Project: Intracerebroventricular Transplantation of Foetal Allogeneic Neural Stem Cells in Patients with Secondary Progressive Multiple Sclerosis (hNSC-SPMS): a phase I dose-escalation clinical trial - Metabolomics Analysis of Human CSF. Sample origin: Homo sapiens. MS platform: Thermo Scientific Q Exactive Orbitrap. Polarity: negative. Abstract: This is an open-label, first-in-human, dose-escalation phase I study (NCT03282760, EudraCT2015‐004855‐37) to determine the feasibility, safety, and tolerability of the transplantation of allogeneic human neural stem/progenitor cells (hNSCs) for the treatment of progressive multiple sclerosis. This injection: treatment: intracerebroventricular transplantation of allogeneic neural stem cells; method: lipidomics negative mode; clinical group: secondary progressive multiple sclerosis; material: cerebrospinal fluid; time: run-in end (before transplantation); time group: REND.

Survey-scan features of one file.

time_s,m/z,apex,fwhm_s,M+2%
32,152.005,1.0e4,2,-
32,187.062,9.5e3,3,-
32,222.088,8.3e3,2,-
33,226.029,1.2e4,15,-
33,293.162,1.2e4,31,-
34,185.082,1.5e4,42,-
34,288.147,1.2e4,7,-
34,319.178,1.1e4,12,-
34,204.940,1.1e4,5,-
34,277.156,1.0e4,4,-
34,508.121,1.0e4,7,-
34,230.093,8.8e3,4,-
34,195.077,1.5e4,37,-
34,235.109,1.3e4,38,-
34,265.167,1.3e4,36,-
34,296.162,1.2e4,10,-
34,207.088,1.2e4,35,-
34,243.135,1.1e4,34,-
34,272.141,1.1e4,3,-
34,142.050,8.3e3,4,-
34,181.035,2.6e4,14,-
34,226.120,1.9e4,41,-
34,227.094,1.2e4,33,-
34,262.120,1.2e4,35,-
34,231.114,1.2e4,17,-
34,215.140,1.0e4,3,-
34,183.067,1.0e4,4,-
34,285.136,9.8e3,9,-
35,223.375,1.8e4,7,-
35,165.261,1.3e4,5,-
35,302.162,1.2e4,21,-
35,242.221,1.2e4,37,-
35,194.118,1.1e4,15,-
35,230.130,1.1e4,4,-
35,237.144,8.7e3,9,-
35,158.035,8.7e3,5,-
35,322.178,1.5e4,38,-
35,169.086,1.1e4,12,-
35,271.167,1.0e4,33,-
36,206.906,8.8e3,4,-
36,308.198,7.8e3,3,-
36,160.097,1.0e4,33,-
37,171.077,1.4e4,40,-
37,200.129,1.3e4,32,-
37,396.972,1.0e4,8,-
37,327.193,9.8e3,6,-
37,192.102,1.1e4,5,-
37,324.193,1.1e4,3,-
37,201.124,9.2e3,10,-
37,229.119,8.1e3,4,-
37,194.129,1.0e4,14,-
37,146.035,7.3e3,3,-
38,288.182,9.7e3,7,-
38,199.098,9.2e3,4,-
38,144.056,2.2e4,43,-
38,298.177,9.9e3,8,-
38,142.040,9.6e3,23,-
39,143.990,1.6e4,50,-
39,244.109,1.1e4,31,-
39,183.102,8.4e3,3,-
39,351.016,7.8e3,6,-
39,232.155,1.0e4,17,-
39,524.136,1.0e4,21,-
39,242.151,9.1e3,4,-
39,128.034,8.5e3,10,-
39,571.112,7.8e3,2,-
40,223.376,1.3e4,2,-
40,163.050,7.5e3,2,-
40,189.124,1.2e4,30,-
40,270.216,1.1e4,9,-
40,186.078,1.0e4,7,-
40,333.194,9.2e3,5,-
40,188.092,7.9e3,5,-
40,168.113,2.0e4,52,-
40,272.141,1.1e4,22,-
40,204.124,7.1e3,2,-
41,247.145,1.3e4,26,-
41,222.088,1.0e4,7,-
41,204.940,9.9e3,8,-
41,208.117,7.5e3,5,-
41,162.893,7.9e4,42,-
41,189.066,9.2e3,6,-
42,182.101,9.1e3,5,-
42,156.894,4.5e4,46,-
42,145.051,2.1e4,38,-
42,147.067,1.8e4,43,-
42,219.088,1.3e4,34,-
42,167.118,1.2e4,34,-
42,265.131,1.1e4,25,-
42,277.131,1.1e4,3,-
42,158.035,8.8e3,4,-
42,291.183,7.4e3,4,-
43,161.893,3.5e4,41,-
43,164.895,3.3e4,47,-
43,224.104,1.4e4,38,-
43,242.104,1.2e4,19,-
43,173.092,1.1e4,31,-
43,151.070,1.0e4,27,-
43,210.133,7.5e3,4,-
43,595.121,9.0e3,4,-
